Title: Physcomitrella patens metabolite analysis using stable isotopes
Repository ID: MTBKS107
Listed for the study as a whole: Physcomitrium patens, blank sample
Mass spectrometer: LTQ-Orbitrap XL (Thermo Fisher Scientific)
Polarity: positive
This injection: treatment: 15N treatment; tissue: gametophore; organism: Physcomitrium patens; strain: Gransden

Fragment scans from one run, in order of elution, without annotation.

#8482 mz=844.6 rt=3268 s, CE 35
287.1 190
327.2 214
361.3 1000
513.1 226
527.4 250
555.5 222
647.6 253
663.5 253
665.3 957
715.7 204
783.9 191
809.3 683
825.5 321
826.3 197

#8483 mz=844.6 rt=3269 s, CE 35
341.4 204
362.3 436
401.2 275
440.4 251
508.6 211
528.5 272
648.4 214
666.5 871
784.8 330
799.6 387
809.3 652
810.3 1000
827.1 618
828.3 526

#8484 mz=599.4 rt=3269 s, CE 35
221.2 98
222.2 89
223.2 45
378.4 47
379.3 64
392.3 46
443.4 52
507.4 45
508.4 422
509.4 1000
521.3 56
565.4 161
582.9 229
583.6 701

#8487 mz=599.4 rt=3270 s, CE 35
221.2 183
222.2 63
365.3 75
377.3 50
378.4 54
441.4 68
442.4 59
507.4 605
508.3 1000
520.3 76
563.4 64
564.5 69
581.4 379
582.4 504

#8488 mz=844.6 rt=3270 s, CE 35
296.7 118
361.3 772
451.4 138
467.4 88
523.5 129
527.5 113
557.4 148
573.7 204
647.5 203
665.5 835
695.6 101
791.9 146
809.3 1000
827.3 266

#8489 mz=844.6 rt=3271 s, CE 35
269.3 291
327.4 243
361.4 432
362.2 483
427.4 209
610.7 204
666.4 522
785.0 424
792.5 254
808.8 216
809.7 200
810.4 486
827.1 1000
828.2 306

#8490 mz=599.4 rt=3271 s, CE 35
221.1 97
222.1 89
223.3 48
361.2 45
365.4 61
366.3 52
378.4 41
392.2 44
507.3 65
508.3 396
509.4 1000
521.3 73
565.4 154
583.4 918

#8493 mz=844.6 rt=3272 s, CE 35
295.3 96
359.3 72
361.4 553
363.2 90
527.7 101
573.6 75
583.1 101
591.0 72
647.4 62
665.4 1000
691.4 65
707.3 98
809.4 566
827.1 494

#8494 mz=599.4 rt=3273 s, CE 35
221.1 177
222.2 67
233.3 70
365.4 68
378.3 58
391.3 56
442.3 62
507.3 625
508.4 1000
520.5 53
563.5 74
564.4 93
581.4 389
582.5 561

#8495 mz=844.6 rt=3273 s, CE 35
285.4 97
327.5 141
361.1 161
362.5 169
363.6 164
401.5 126
648.3 122
666.0 174
666.7 1000
781.8 121
792.1 169
810.3 845
813.6 131
828.0 459

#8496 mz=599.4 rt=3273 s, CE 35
209.3 48
221.2 128
222.3 126
365.4 72
378.3 58
379.4 74
391.3 53
507.6 87
508.4 421
509.4 1000
521.5 68
565.4 116
582.6 105
583.5 799

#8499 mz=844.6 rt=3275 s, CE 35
269.4 223
271.6 118
361.4 548
477.5 121
527.3 438
557.2 115
665.5 1000
752.0 283
773.6 155
783.5 134
799.6 194
809.3 819
825.7 135
826.4 115

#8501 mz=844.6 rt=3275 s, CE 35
327.3 257
361.3 245
362.3 768
363.3 320
491.6 236
527.4 390
528.6 356
531.8 237
627.5 271
648.7 237
666.4 859
810.1 266
827.3 1000
828.2 275

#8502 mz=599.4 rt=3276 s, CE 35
221.1 158
222.1 118
366.3 78
378.2 90
379.3 70
442.3 76
443.4 108
507.6 153
508.5 792
509.4 1000
521.3 105
565.4 163
582.6 319
583.5 837

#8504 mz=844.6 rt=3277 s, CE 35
269.2 67
271.3 25
287.3 46
359.4 35
361.4 585
363.4 65
523.4 51
555.4 41
573.5 102
647.5 131
665.4 1000
809.3 138
826.8 50
827.5 25

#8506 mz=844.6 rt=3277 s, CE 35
361.3 174
513.4 147
556.9 181
566.1 190
648.1 149
655.5 151
666.6 1000
744.6 133
792.1 205
810.0 212
810.7 196
827.6 258
828.3 332
829.3 166

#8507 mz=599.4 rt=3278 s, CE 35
221.1 222
222.2 61
233.3 69
365.3 76
377.3 73
391.3 66
441.4 76
507.4 717
508.4 1000
520.4 103
563.4 76
564.4 123
581.4 509
582.5 555

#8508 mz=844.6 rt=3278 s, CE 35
281.3 452
337.1 557
397.5 350
424.2 389
500.4 348
527.3 582
593.9 751
667.0 462
781.4 376
784.5 539
796.4 634
801.2 346
811.4 1000
828.3 404

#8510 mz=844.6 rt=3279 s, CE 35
269.2 60
285.3 25
287.3 51
359.4 31
361.3 578
363.4 77
523.4 37
555.5 38
573.4 77
647.5 122
665.4 1000
809.3 149
827.1 37

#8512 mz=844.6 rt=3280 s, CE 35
327.1 123
361.3 368
362.2 150
502.8 116
527.7 424
648.6 202
665.4 387
666.6 1000
788.5 146
792.8 185
810.3 831
827.9 264
828.6 130
829.4 154

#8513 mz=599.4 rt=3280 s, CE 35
207.0 83
209.3 81
221.2 253
222.2 70
365.3 68
377.3 70
391.3 105
507.4 894
508.5 1000
520.3 94
563.5 120
564.5 101
581.4 612
582.5 585

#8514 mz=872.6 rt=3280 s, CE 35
267.4 36
269.3 153
271.2 50
285.3 64
287.3 93
361.3 1000
363.4 83
377.3 34
379.3 35
555.5 70
573.6 97
647.5 108
665.0 65
665.6 537

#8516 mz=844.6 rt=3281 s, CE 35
269.2 64
285.4 26
287.2 55
359.3 34
361.3 598
363.3 70
523.2 57
555.5 31
573.6 78
647.5 134
665.4 1000
809.3 125
827.1 52

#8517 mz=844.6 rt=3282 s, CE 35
361.6 376
362.5 181
401.4 178
527.3 336
619.7 162
643.9 141
665.5 517
666.3 1000
791.9 179
792.7 143
809.8 353
810.6 363
827.7 528
828.4 292

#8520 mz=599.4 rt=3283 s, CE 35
221.2 250
222.2 85
365.4 85
377.3 78
391.3 99
392.3 85
442.3 90
507.4 763
508.4 1000
520.2 101
563.5 75
564.5 109
581.4 470
582.4 682

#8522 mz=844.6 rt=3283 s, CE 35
267.3 24
269.3 64
285.4 27
287.3 45
359.4 28
361.3 615
363.3 82
523.3 50
555.6 32
573.4 90
647.5 130
665.4 1000
809.3 137
827.2 52

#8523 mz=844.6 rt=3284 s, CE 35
361.3 581
362.4 485
427.1 212
527.4 235
631.9 263
647.4 363
648.8 292
666.6 899
774.6 265
799.3 239
810.2 1000
826.7 452
827.3 657
828.4 981

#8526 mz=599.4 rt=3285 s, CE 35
221.2 363
281.2 100
299.3 82
365.4 100
377.3 108
391.3 140
392.4 80
441.3 128
507.4 967
508.4 1000
563.4 148
564.5 135
581.4 876
582.4 728

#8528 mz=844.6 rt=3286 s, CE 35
269.4 64
287.2 45
359.4 44
361.3 644
363.3 81
523.3 54
555.6 39
573.6 68
647.6 134
664.8 62
665.5 1000
791.5 30
809.3 126
827.4 27

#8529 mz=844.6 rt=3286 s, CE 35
271.3 153
327.3 133
361.3 938
362.4 212
443.3 136
647.9 204
648.8 169
665.5 457
666.5 1000
785.4 125
810.0 751
810.6 757
827.1 376
828.6 436

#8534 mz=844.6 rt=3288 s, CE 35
269.3 56
285.3 29
287.4 31
359.4 39
361.2 575
363.4 82
523.3 37
555.5 34
573.5 74
647.5 119
665.4 1000
809.2 156
827.3 34

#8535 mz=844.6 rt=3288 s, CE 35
289.4 74
361.3 354
362.4 307
394.1 89
527.7 79
573.4 145
648.4 99
665.4 160
666.5 1000
809.1 100
810.3 474
816.6 70
827.6 623
828.4 184

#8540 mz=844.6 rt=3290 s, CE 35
269.3 50
285.3 43
287.3 63
359.2 36
361.4 621
363.4 74
523.4 46
555.5 40
573.6 82
647.5 157
664.9 100
665.6 1000
809.3 159
827.2 54

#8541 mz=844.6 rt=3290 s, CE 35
361.1 792
362.2 476
364.4 179
518.1 125
527.4 256
647.5 487
648.5 444
665.8 978
666.6 882
749.4 112
792.5 130
809.5 122
810.2 1000
828.0 792

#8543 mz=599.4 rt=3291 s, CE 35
209.3 70
221.1 304
281.2 80
299.4 70
365.3 77
377.3 92
391.3 156
441.3 94
507.4 1000
508.4 688
563.4 191
564.4 127
581.4 938
582.5 636

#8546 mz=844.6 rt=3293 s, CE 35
269.3 63
271.3 25
285.3 25
287.3 45
359.4 43
361.3 575
363.4 80
523.2 50
555.5 38
573.5 87
647.5 159
665.4 1000
809.4 128
827.0 33

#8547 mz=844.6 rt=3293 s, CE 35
361.4 833
362.4 436
496.3 159
597.6 117
665.1 181
665.9 448
666.7 880
727.6 119
787.0 211
809.8 541
810.5 1000
826.8 551
827.6 381
829.4 233

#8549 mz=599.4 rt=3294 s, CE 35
221.2 347
299.3 94
365.4 101
373.3 98
377.3 106
391.3 112
441.3 91
507.4 1000
508.4 586
525.4 84
563.4 149
564.4 131
581.4 952
582.4 669

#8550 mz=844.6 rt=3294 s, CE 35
361.6 304
379.6 242
463.1 304
474.5 273
502.8 388
559.0 215
564.7 347
566.5 303
646.2 242
656.0 222
667.0 221
667.7 1000
810.9 339
828.9 907

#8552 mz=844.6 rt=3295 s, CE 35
269.3 53
285.4 24
287.3 54
359.3 31
361.4 573
363.3 77
487.4 23
523.3 43
555.4 37
573.5 69
647.5 123
665.4 1000
809.2 117
827.0 39

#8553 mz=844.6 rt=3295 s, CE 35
361.3 658
362.4 189
523.2 258
554.4 185
647.3 175
665.2 315
666.3 1000
785.8 271
792.6 195
799.4 279
810.4 633
826.8 365
828.0 432
828.9 436

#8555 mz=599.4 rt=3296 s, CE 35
209.2 99
221.2 378
281.4 101
365.3 99
377.3 88
391.3 112
441.3 121
507.4 1000
508.4 754
520.4 119
563.4 154
564.5 110
581.4 935
582.4 714

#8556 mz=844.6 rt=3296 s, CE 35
361.9 462
381.3 583
475.3 251
590.6 213
606.3 241
639.6 232
667.4 1000
701.6 256
802.1 274
802.7 309
811.4 232
814.6 399
828.9 258
830.3 231

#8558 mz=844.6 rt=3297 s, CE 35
269.3 79
271.3 34
285.3 35
287.2 47
361.3 668
363.4 87
523.3 63
555.6 46
573.6 80
647.5 151
664.9 72
665.5 1000
809.4 147
827.1 50

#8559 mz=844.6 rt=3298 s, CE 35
259.5 253
361.3 1000
362.5 332
364.5 247
455.4 310
589.5 262
665.6 238
666.6 601
697.2 241
785.8 365
810.3 604
826.3 346
828.6 592
845.0 286

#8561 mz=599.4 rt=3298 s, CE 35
221.1 336
281.2 76
352.4 76
364.2 82
365.3 93
377.3 100
391.4 110
441.3 89
507.4 1000
508.4 740
563.4 155
564.4 123
581.4 816
582.4 758

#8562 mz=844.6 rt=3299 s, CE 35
270.5 346
341.1 436
343.4 320
361.3 431
363.4 471
425.3 316
439.3 269
547.5 405
568.0 295
667.8 433
720.5 623
731.6 583
810.9 584
828.9 1000

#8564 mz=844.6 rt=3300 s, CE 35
269.3 61
271.2 23
285.3 30
287.2 47
359.3 37
361.3 600
363.3 88
523.4 38
555.3 33
573.5 74
647.5 125
665.4 1000
809.3 136
827.4 38

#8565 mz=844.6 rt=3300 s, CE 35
285.4 193
327.5 266
361.4 418
403.5 225
507.6 185
556.5 239
648.3 273
665.4 335
666.5 1000
784.9 218
786.3 532
809.8 429
810.5 740
827.5 766

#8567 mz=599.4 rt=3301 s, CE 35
209.2 82
221.2 298
281.2 75
299.2 76
365.4 96
377.2 103
391.4 130
441.3 89
507.4 1000
508.4 677
563.4 155
564.3 129
581.4 909
582.4 727

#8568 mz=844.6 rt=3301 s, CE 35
283.2 514
362.4 869
394.4 715
484.3 462
569.6 425
574.5 1000
642.8 512
692.4 637
772.8 616
787.4 535
800.2 539
810.8 404
811.5 599
828.8 775

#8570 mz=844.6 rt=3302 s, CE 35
269.2 66
287.2 48
359.3 38
361.3 698
363.3 100
523.3 62
555.4 40
573.5 69
647.6 164
664.8 83
665.5 1000
809.1 89
809.7 49
826.8 33

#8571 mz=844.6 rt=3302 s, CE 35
267.8 229
361.4 337
362.3 233
413.2 246
523.9 259
527.3 490
590.1 401
617.5 313
666.4 1000
684.8 306
745.7 246
767.3 258
810.1 791
827.9 525

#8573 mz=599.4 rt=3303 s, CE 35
209.2 70
221.2 260
281.1 70
365.3 70
373.2 66
377.3 111
391.3 92
441.4 79
507.4 1000
508.3 661
563.5 151
564.4 110
581.5 916
582.5 582

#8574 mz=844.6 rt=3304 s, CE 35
281.0 523
298.4 578
312.1 455
501.2 540
555.6 1000
568.2 449
667.6 786
673.7 791
687.8 696
730.6 460
744.6 865
801.1 537
810.6 565
811.3 628

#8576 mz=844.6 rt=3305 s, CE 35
269.2 51
271.2 31
287.2 37
359.4 33
361.3 605
363.4 69
523.3 58
555.4 41
573.6 63
647.6 169
665.5 1000
791.3 40
809.3 140
826.8 31

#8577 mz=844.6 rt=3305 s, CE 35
270.5 409
450.6 512
527.2 396
666.1 474
666.7 607
676.0 537
764.6 422
770.8 423
785.4 524
787.7 828
798.6 1000
810.3 575
827.3 458
828.2 757

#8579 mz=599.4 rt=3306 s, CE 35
221.1 274
299.3 119
352.3 102
365.4 109
377.4 84
391.3 107
441.3 91
442.5 90
507.4 894
508.4 1000
520.4 196
563.4 95
581.4 652
582.4 651

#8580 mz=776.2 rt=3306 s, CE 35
281.1 249
355.2 123
429.0 191
494.5 392
495.3 831
496.4 1000
497.4 646
503.0 249
521.5 429
522.5 344
523.5 203
739.9 127
740.6 149
757.5 111

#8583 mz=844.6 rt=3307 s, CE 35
327.4 121
361.5 312
527.4 225
552.1 137
621.6 115
665.3 1000
713.9 163
783.8 252
784.5 129
808.8 444
809.5 511
825.6 555
826.6 602
827.4 277

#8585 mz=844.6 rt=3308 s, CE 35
341.6 379
409.2 246
418.4 298
519.2 471
527.4 344
559.5 294
638.1 604
666.5 1000
762.3 540
785.4 825
800.1 952
810.6 884
827.0 528
828.6 524

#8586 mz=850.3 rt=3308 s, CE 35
281.2 24
355.2 58
545.4 1000
546.5 202
814.7 26

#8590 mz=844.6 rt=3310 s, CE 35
327.0 366
361.5 1000
523.6 240
527.4 295
573.6 229
647.4 187
656.9 201
665.5 808
672.6 196
784.6 330
809.4 572
812.0 178
826.8 773
828.5 243

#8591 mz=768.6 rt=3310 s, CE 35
310.4 42
491.5 67
493.3 1000
519.4 391
537.5 54
572.3 76
573.3 141
589.5 196
590.5 441
591.5 655
725.1 48
735.3 64
752.1 50
753.1 71

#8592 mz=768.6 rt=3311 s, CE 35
343.3 71
435.2 71
470.4 120
571.5 333
581.6 80
588.9 87
589.6 576
590.6 1000
677.7 118
724.4 75
734.4 147
751.3 167
752.2 72
768.7 101

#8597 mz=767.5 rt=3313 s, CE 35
336.1 62
337.4 83
478.8 170
571.3 190
572.5 138
587.5 77
588.6 134
589.4 865
590.5 1000
607.2 64
643.4 68
698.7 61
702.4 69
751.6 95

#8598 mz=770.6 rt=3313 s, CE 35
312.4 117
336.3 87
337.4 137
493.4 1000
519.4 542
521.3 82
571.4 115
572.4 109
590.3 976
591.6 1000
629.4 99
706.9 92
735.0 90
752.5 124

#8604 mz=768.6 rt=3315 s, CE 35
473.7 160
487.2 76
572.3 439
587.2 95
588.5 439
589.7 860
590.6 1000
684.1 138
713.4 88
724.3 99
734.0 145
734.6 96
750.7 91
751.7 277

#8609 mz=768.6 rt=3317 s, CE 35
311.4 57
491.3 111
493.4 572
519.4 311
572.7 67
588.7 114
589.5 151
590.6 661
591.6 1000
707.5 100
725.4 89
735.5 236
752.1 63
752.8 195

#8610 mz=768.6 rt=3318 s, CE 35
336.3 61
337.3 75
512.6 65
571.6 175
572.6 97
587.9 61
589.3 328
590.5 1000
677.2 91
723.9 81
733.4 50
734.5 71
751.9 167
768.9 68

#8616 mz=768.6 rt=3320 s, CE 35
311.3 91
364.9 121
491.4 99
493.4 713
519.4 404
572.6 110
573.6 148
588.3 130
589.5 309
590.4 729
591.5 1000
721.3 95
752.6 226
753.8 87

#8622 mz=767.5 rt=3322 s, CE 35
311.3 96
337.6 104
400.4 75
560.4 67
571.4 202
572.7 111
587.8 82
588.7 160
589.5 233
590.6 1000
667.9 77
733.9 114
751.4 237
752.7 101

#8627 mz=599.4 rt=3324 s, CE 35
221.2 258
365.1 86
391.3 73
392.4 66
441.4 78
442.4 86
490.1 75
494.2 73
507.6 564
508.5 1000
520.4 136
564.4 67
581.5 206
582.4 725

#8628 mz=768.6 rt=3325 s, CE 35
337.5 76
491.3 472
493.3 496
499.5 71
519.4 200
572.6 282
573.6 80
589.5 167
590.5 883
591.5 1000
593.3 122
603.1 80
671.3 94
735.1 230

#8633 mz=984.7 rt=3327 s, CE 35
338.4 22
489.8 26
521.4 78
545.3 41
626.6 40
641.9 35
643.5 39
644.5 48
663.2 28
683.5 1000
707.5 602
825.8 134
913.5 43
925.5 23

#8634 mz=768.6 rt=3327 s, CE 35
339.4 219
491.4 412
493.4 463
497.4 103
519.3 352
535.4 95
573.6 161
577.7 193
589.4 396
590.6 1000
591.4 668
592.1 88
735.0 162
752.6 353

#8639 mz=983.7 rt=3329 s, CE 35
283.4 766
349.4 473
517.4 831
556.5 500
575.8 1000
625.4 480
626.5 571
643.9 750
644.7 713
771.5 494
788.2 509
911.5 446
949.5 525
967.6 619

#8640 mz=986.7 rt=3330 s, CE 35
405.3 33
521.3 72
545.2 55
644.7 33
645.6 70
683.4 1000
707.4 374
708.2 23
762.1 25
825.6 77
925.7 31

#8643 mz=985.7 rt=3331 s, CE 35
521.5 47
545.4 20
683.3 1000
684.4 429
707.4 393
708.4 182
825.6 34
826.6 44

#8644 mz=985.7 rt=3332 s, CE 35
373.5 125
405.2 86
420.1 170
431.4 97
524.6 126
605.1 172
641.3 180
642.4 134
643.5 1000
694.0 107
704.8 182
848.1 238
925.8 89
967.7 102

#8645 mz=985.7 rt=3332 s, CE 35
347.1 22
458.7 31
521.3 31
545.6 22
643.6 33
644.5 30
683.4 1000
707.4 373
825.5 85
927.6 20

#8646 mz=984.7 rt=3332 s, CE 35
337.5 477
338.5 412
601.8 419
623.4 280
625.5 1000
641.6 867
642.8 303
659.9 260
675.8 389
766.2 299
866.6 341
882.6 611
966.9 305
968.6 368

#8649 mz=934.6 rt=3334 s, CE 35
313.3 1000
337.4 316
466.3 121
507.3 92
575.3 809
593.6 292
655.1 94
771.6 84
802.4 123
813.5 81
835.5 103
884.0 87
884.6 83
915.5 143

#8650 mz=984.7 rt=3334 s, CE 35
339.3 21
521.5 46
545.4 31
643.6 82
645.5 26
683.4 1000
707.5 448
825.6 44
968.4 31

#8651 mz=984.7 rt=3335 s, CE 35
283.3 305
337.4 314
530.7 608
593.0 550
607.6 338
637.3 306
642.6 405
643.6 1000
692.5 435
699.8 341
871.7 455
941.8 300
953.4 483
965.9 488

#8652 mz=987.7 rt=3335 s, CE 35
405.2 28
521.3 73
683.4 1000
684.4 379
707.4 435
708.4 243
825.6 73
826.8 54

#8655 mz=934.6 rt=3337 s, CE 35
313.6 750
314.4 301
337.3 1000
575.5 558
576.4 311
591.7 276
645.7 248
683.5 278
688.9 219
737.4 221
871.5 275
881.3 365
902.3 288
917.1 196

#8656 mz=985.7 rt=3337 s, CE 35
405.0 21
521.5 47
522.3 23
545.3 48
683.4 1000
684.5 355
707.3 426
708.4 109
825.6 55
826.6 60

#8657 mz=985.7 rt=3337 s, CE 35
338.4 265
463.4 189
609.4 237
610.5 174
641.8 219
643.5 485
644.6 1000
659.3 171
666.6 250
707.5 185
783.7 307
949.1 476
952.4 172
954.2 209

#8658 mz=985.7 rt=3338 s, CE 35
521.4 57
643.7 42
673.3 31
683.5 1000
701.3 26
707.4 220
729.5 27
825.5 67
929.4 24
968.2 22

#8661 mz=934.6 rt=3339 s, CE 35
313.4 1000
314.3 416
337.3 858
557.6 284
567.0 247
575.6 703
593.6 262
631.6 257
738.6 429
821.4 419
871.7 281
891.2 519
902.8 369
917.0 694
